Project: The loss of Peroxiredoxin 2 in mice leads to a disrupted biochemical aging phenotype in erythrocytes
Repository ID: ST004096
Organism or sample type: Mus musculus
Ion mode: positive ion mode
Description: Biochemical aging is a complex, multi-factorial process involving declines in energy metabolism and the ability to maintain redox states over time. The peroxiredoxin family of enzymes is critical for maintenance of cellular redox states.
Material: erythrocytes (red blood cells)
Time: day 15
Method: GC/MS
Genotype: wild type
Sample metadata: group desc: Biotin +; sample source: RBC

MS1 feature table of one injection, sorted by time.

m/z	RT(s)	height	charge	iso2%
177.1	830	6.6e4	-	-
205.6	830	9.3e4	-	-
146.3	830	7.0e4	-	-
326.8	830	6.4e4	-	-
221.1	831	9.7e4	-	-
77.1	831	9.7e4	-	-
130.4	831	7.9e4	-	-
149.1	831	7.1e4	-	-
55.3	831	7.1e4	-	-
55.0	831	1.2e5	-	-
69.0	831	7.0e4	-	-
75.1	832	1.9e5	-	-
131.1	832	9.5e4	-	-
144.3	832	6.9e4	-	-
116.2	832	6.3e4	-	-
250.7	832	6.8e4	-	-
401.1	832	6.9e4	-	-
192.8	832	6.6e4	-	-
265.2	833	8.3e4	-	-
279.8	834	6.4e4	-	-
96.0	834	1.3e5	-	-
327.1	834	8.1e4	-	-
343.1	834	6.7e4	1	27
280.7	834	1.8e5	-	-
429.2	834	1.2e5	-	-
283.1	834	1.2e5	1	21
355.2	835	1.1e5	-	-
77.3	835	6.4e4	-	-
221.2	835	1.6e5	1	-
342.0	835	1.2e5	-	-
220.8	835	8.4e4	-	-
72.3	836	1.3e5	-	-
206.4	836	2.6e5	-	-
299.1	837	1.1e5	-	-
429.1	837	1.0e5	1	-
342.2	837	8.6e4	-	-
148.2	839	6.7e4	-	-
192.1	839	7.9e4	-	-
265.2	839	9.0e4	-	-
69.0	839	7.5e4	-	-
